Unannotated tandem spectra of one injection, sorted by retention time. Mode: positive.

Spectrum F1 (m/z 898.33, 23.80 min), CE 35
284.88 152
306.50 138
311.10 112
350.85 281
417.10 162
461.23 134
482.87 143
502.70 358
634.85 999
766.82 109

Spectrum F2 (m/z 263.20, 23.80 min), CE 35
84.86 95
101.82 168
131.91 705
133.85 709
160.01 227
202.95 129
217.02 113
221.82 161
245.06 999
245.93 378

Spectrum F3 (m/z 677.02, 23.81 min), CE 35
355.00 94
367.98 99
501.74 121
517.16 114
530.79 163
546.23 207
576.17 99
616.86 113
658.10 999
659.28 451

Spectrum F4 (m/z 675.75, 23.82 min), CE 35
488.56 422
502.37 428
528.65 999
544.22 785
586.22 582
588.93 375
609.61 360
632.06 787
657.57 543
658.41 806

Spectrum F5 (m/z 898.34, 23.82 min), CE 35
284.88 268
350.99 974
352.22 290
440.81 211
446.93 277
484.95 226
502.90 497
617.00 326
634.83 999
766.67 215

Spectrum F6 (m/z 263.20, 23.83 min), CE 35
84.91 138
101.90 129
115.98 99
132.01 999
133.88 699
160.00 141
221.12 139
226.98 114
245.02 787
246.03 351

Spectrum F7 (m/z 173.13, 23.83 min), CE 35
58.83 138
98.88 115
114.91 128
116.91 133
126.96 312
130.97 249
131.84 999
144.99 679
154.85 684
155.81 288

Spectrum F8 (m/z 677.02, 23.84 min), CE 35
522.58 261
546.13 641
579.03 256
612.18 208
631.10 253
639.09 266
657.59 218
658.31 999
659.20 276
667.64 476

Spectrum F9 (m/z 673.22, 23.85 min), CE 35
478.03 397
479.35 333
492.20 426
537.26 341
541.21 390
542.21 999
544.27 748
627.10 446
637.07 688
655.04 535

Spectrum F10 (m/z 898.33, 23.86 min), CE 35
311.15 238
350.89 532
446.37 274
458.92 229
484.10 225
502.73 245
634.69 999
747.06 252
766.02 254
766.96 328

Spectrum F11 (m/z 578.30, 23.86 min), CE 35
447.10 999

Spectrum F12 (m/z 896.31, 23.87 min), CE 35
306.73 109
350.89 999
361.04 108
440.80 98
446.88 305
482.33 286
578.53 91
614.65 273
746.57 92
849.76 88

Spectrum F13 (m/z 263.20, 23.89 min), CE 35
131.95 999
133.89 366
141.92 81
160.02 370
221.92 87
226.96 107
235.02 92
245.05 705
246.01 310
257.70 74

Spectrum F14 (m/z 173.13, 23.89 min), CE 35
116.88 130
126.79 309
129.93 175
131.06 390
131.91 999
143.04 158
144.99 463
155.00 484
156.11 164
163.62 95

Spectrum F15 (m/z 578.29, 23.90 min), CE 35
446.48 81
447.11 999

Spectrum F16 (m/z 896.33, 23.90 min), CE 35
333.17 284
350.83 999
429.22 197
438.51 188
446.84 565
482.14 210
482.93 299
579.04 361
614.70 485
746.27 295

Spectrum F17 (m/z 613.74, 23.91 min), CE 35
355.09 493
356.20 44
482.16 60
484.11 999
485.22 97
595.21 225
596.16 50

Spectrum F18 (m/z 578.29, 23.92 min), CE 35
447.05 999

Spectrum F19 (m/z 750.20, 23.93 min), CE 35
458.82 184
505.99 433
508.20 166
513.06 242
574.67 182
618.83 549
686.29 423
703.87 311
705.50 239
731.95 999

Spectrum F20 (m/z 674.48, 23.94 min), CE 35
349.95 110
430.12 145
433.12 123
474.10 314
486.96 212
498.98 141
542.96 999
576.13 553
627.74 114
630.31 193

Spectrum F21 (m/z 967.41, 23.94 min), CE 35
495.50 508
704.14 999
747.19 410
835.63 563
836.31 858
849.09 319
903.23 295
948.80 702

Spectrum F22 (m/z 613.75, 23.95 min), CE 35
355.14 618
356.13 94
482.05 78
484.01 999
485.07 107
595.34 129

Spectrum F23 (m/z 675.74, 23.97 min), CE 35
471.23 313
542.32 574
544.05 860
544.93 450
578.10 300
613.63 483
632.32 393
652.67 339
656.95 346
658.11 999

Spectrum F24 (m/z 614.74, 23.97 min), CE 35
355.05 294
356.11 380
420.17 149
483.10 410
484.15 657
485.21 999
486.17 205
531.01 187
570.77 169
596.16 185

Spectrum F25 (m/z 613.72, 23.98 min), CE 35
355.03 686
466.11 51
484.11 999
485.18 83
595.22 232

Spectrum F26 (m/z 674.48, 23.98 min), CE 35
374.14 348
410.29 214
487.21 428
500.08 242
543.05 999
583.86 358
621.67 242
629.91 391
630.91 308
656.31 636

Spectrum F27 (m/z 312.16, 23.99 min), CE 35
131.99 999
150.01 701
181.07 72
211.99 49
265.88 42
270.93 53
294.05 149
295.15 121
302.79 47

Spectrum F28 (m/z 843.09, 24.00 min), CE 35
519.78 423
591.55 342
655.75 192
685.51 410
711.06 999
734.90 155
752.31 291
794.73 291
822.93 320
824.98 949

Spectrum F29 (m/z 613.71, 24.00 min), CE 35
355.16 576
484.14 999
485.12 102
595.27 230
596.50 41

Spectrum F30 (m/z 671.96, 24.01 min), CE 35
244.32 492
380.78 705
492.50 996
508.67 654
539.84 550
540.79 999
548.78 602
573.71 469
635.03 501
654.44 585

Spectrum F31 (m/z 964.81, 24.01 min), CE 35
383.92 679
515.23 421
657.30 577
714.04 471
721.23 999
747.47 636
832.74 827
867.18 317
875.38 570
920.13 778

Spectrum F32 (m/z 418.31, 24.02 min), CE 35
131.93 862
170.03 129
287.18 488
299.24 212
304.96 586
332.26 111
356.22 178
372.18 999
374.27 517
400.12 398

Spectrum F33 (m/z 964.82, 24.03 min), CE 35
622.70 897
625.75 782
796.21 526
874.99 323
882.80 488
902.12 351
919.75 999
946.20 837

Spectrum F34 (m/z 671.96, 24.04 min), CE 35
245.31 671
343.35 222
439.89 219
481.18 390
491.07 261
509.22 553
528.37 220
540.24 999
626.24 333
627.25 286

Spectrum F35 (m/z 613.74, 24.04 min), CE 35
355.10 673
355.96 85
466.26 47
481.96 59
484.18 999
485.25 106
595.27 158
596.30 103

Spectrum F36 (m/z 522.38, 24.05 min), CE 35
341.77 190
360.03 213
389.60 196
391.03 999
403.98 341
424.26 146
431.90 175
477.45 439
486.33 316
500.96 133

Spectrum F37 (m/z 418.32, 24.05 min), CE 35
131.86 999
170.12 177
287.15 681
304.96 422
356.17 189
372.09 962
374.15 344
400.16 529
401.27 181
412.69 218

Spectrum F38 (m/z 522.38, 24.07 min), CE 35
314.24 163
391.10 999
404.08 254
407.05 195
421.62 189
461.11 194
464.37 144
477.03 139
489.48 133
504.64 199

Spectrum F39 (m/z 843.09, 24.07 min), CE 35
515.14 984
568.33 158
644.31 447
711.51 329
744.87 158
771.42 999
776.92 341
825.88 468

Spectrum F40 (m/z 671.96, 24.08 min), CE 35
467.10 541
472.05 567
540.05 889
540.94 718
590.31 593
612.06 525
623.52 448
653.19 999
654.16 980
655.30 719

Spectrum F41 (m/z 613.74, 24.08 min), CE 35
355.05 917
355.91 83
409.03 71
466.43 52
484.14 999
485.01 169
564.51 47
595.27 236
605.04 42

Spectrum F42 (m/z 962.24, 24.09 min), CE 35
774.98 551
821.93 919
944.83 999

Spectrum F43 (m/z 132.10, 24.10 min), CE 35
85.88 999

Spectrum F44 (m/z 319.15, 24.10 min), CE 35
131.98 999
187.95 61

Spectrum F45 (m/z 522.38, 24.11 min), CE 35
375.06 174
390.86 999
391.74 136
403.96 160
405.11 143
408.17 216
465.22 190
504.21 194
505.19 136
513.80 191

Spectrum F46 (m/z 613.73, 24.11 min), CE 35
355.12 537
482.31 71
484.05 999
485.17 216
512.79 43
595.14 234
596.16 71

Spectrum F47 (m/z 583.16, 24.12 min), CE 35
209.89 191
339.16 82
371.96 999
451.70 300
452.32 69
454.25 45
494.25 55
502.51 257
503.21 51
565.16 100

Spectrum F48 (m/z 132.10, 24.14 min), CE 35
85.84 999

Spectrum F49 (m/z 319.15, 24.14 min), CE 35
131.99 999
147.95 53
187.94 57

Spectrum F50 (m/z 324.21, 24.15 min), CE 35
268.11 999

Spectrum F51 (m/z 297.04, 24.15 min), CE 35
135.93 906
236.75 42
251.19 51
278.31 201
279.03 920
280.11 377
281.10 999
285.47 51
288.05 83

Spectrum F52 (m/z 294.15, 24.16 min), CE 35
276.06 999

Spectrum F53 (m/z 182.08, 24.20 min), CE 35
135.95 253
164.92 999

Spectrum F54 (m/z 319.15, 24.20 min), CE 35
132.00 999
147.97 104
148.99 63
187.91 52

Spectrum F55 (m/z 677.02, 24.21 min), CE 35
344.24 497
407.85 349
482.71 383
489.98 999
494.90 373
512.02 384
515.16 427
548.16 429
658.40 390
659.33 839

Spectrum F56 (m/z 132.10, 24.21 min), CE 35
85.87 999

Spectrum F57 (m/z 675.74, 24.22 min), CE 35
459.90 558
462.16 325
495.24 460
498.03 533
500.50 826
543.22 353
569.08 405
621.57 440
657.20 693
658.00 999

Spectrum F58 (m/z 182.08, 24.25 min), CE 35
135.95 236
164.91 999

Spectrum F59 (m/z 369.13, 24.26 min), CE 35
135.98 42
164.90 114
181.95 999

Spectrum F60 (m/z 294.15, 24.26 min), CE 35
276.05 999

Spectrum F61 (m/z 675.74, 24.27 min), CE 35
314.16 631
453.99 682
475.26 552
511.35 719
547.94 492
599.28 804
632.22 999
647.94 612
657.02 477
658.26 878

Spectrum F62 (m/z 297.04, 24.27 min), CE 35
135.98 241
277.08 78
278.30 190
278.98 999
280.00 114
281.06 925
292.02 62

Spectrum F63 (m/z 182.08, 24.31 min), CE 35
135.91 251
164.90 999

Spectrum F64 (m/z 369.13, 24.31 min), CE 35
135.97 47
164.92 102
181.96 999

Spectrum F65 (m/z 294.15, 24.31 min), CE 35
276.10 999

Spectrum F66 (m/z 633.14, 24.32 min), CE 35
209.95 112
371.87 999
451.90 40
470.76 42
551.28 52
552.75 647

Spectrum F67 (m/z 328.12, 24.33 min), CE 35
165.94 999

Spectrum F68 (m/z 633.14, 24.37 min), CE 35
209.99 195
339.13 51
371.85 999
452.02 43
552.23 175
552.85 537

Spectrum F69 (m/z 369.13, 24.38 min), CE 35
135.91 43
164.91 121
181.94 999

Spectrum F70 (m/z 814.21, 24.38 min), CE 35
312.11 96
341.08 119
361.16 999
362.18 763
373.13 189
428.29 74
470.33 204
633.21 88
713.07 106
759.88 159

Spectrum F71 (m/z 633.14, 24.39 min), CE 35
210.06 271
210.93 94
338.89 51
340.21 56
371.93 753
373.01 634
390.51 51
452.80 114
552.66 71
553.72 999

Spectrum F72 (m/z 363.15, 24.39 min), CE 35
164.87 94
181.96 999

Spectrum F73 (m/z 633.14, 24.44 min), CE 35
210.01 197
371.89 999
451.70 84
551.96 89
552.75 585

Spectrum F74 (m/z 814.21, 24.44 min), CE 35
314.95 201
316.07 249
341.14 189
361.08 999
362.13 939
371.96 458
372.92 300
732.20 573
733.05 295
733.78 243

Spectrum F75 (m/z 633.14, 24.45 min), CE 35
210.02 200
210.99 77
371.90 517
372.95 999
451.87 51
514.96 64
553.07 67
553.81 605

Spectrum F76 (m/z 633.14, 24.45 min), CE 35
209.85 118
211.92 282
341.20 83
371.83 804
373.12 390
373.98 833
392.31 83
552.65 334
554.12 249
554.82 999

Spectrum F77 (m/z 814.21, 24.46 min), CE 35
235.20 199
361.35 577
363.19 383
394.96 431
468.29 563
501.57 621
580.26 999
589.37 868
653.20 996
731.42 384

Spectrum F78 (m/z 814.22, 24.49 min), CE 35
262.09 142
314.85 101
361.21 999
362.24 253
372.06 188
733.75 349

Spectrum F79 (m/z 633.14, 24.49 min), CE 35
210.04 178
210.96 73
234.98 52
283.25 63
371.87 723
373.01 999
391.98 54
553.41 853
554.03 430

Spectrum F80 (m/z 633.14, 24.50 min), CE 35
209.94 209
211.24 50
212.00 175
371.86 602
373.30 391
374.00 999
390.75 54
552.04 84
552.82 336
554.58 954

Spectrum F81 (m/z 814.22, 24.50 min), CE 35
361.10 212
373.11 516
521.95 145
553.91 291
624.63 585
652.71 370
686.36 259
735.53 188
753.05 244
797.12 999

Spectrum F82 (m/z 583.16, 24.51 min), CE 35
209.93 179
371.95 999
451.89 66
502.72 301

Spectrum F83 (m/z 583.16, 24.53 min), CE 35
209.97 140
371.97 999
451.77 66
501.97 70
502.72 223

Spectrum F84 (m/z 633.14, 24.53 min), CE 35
210.00 176
212.01 177
371.88 478
372.85 175
373.90 999
453.78 117
472.99 48
552.63 333
554.04 296
554.66 607

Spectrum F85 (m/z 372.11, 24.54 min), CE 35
141.95 113
209.89 999
339.11 190

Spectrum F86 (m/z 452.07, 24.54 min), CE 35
178.74 284
287.96 439
313.18 249
321.46 379
333.84 479
404.19 394
420.02 296
433.13 999
434.25 870
435.45 239

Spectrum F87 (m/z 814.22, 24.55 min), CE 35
341.24 345
726.98 986
796.19 403
805.49 999

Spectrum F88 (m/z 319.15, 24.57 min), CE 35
131.94 999
187.92 59

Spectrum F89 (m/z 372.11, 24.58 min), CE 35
141.95 76
209.94 999
339.03 178

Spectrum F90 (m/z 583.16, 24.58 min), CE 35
209.99 140
211.08 66
340.15 56
372.02 662
372.95 999
452.63 257
503.61 588
565.73 56

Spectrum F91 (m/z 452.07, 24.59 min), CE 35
253.01 169
260.84 186
321.04 225
367.82 314
370.15 196
391.43 190
407.99 427
432.64 310
434.18 485
440.11 999

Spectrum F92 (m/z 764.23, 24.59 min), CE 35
424.28 188
566.52 999
585.00 160
593.32 419
632.22 128
649.59 291
745.26 338

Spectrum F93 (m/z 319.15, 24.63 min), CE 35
131.90 999
187.91 73

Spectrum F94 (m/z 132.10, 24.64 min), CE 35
85.85 999

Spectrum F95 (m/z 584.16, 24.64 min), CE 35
210.10 166
211.09 47
371.84 558
372.96 999
452.70 61
455.45 46
502.82 64
503.57 254
539.78 43
565.19 64

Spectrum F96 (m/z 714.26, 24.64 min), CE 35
406.32 317
429.28 299
522.24 233
537.93 339
567.31 315
583.41 289
624.12 999
626.64 427
670.27 543
682.54 513

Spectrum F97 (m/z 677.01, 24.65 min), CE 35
361.05 282
434.94 135
490.20 999
493.06 141
512.18 145
514.16 158
653.79 127
658.20 321
659.01 156
660.08 167

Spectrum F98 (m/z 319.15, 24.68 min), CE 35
131.89 999
188.00 64

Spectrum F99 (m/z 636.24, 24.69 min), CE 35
261.17 303
272.21 165
293.89 314
424.74 925
490.06 192
504.11 290
504.97 999
556.14 175
574.17 215
591.95 272

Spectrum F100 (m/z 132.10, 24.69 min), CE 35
85.86 999

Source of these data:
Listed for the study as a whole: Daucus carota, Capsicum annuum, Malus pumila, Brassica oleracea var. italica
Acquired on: LTQ-FT (Thermo Fisher Scientific)
Sample: isolate: KDRI2022_SE62_KP005; organism: Brassica rapa var. pekinensis; tissue: shoot
Project: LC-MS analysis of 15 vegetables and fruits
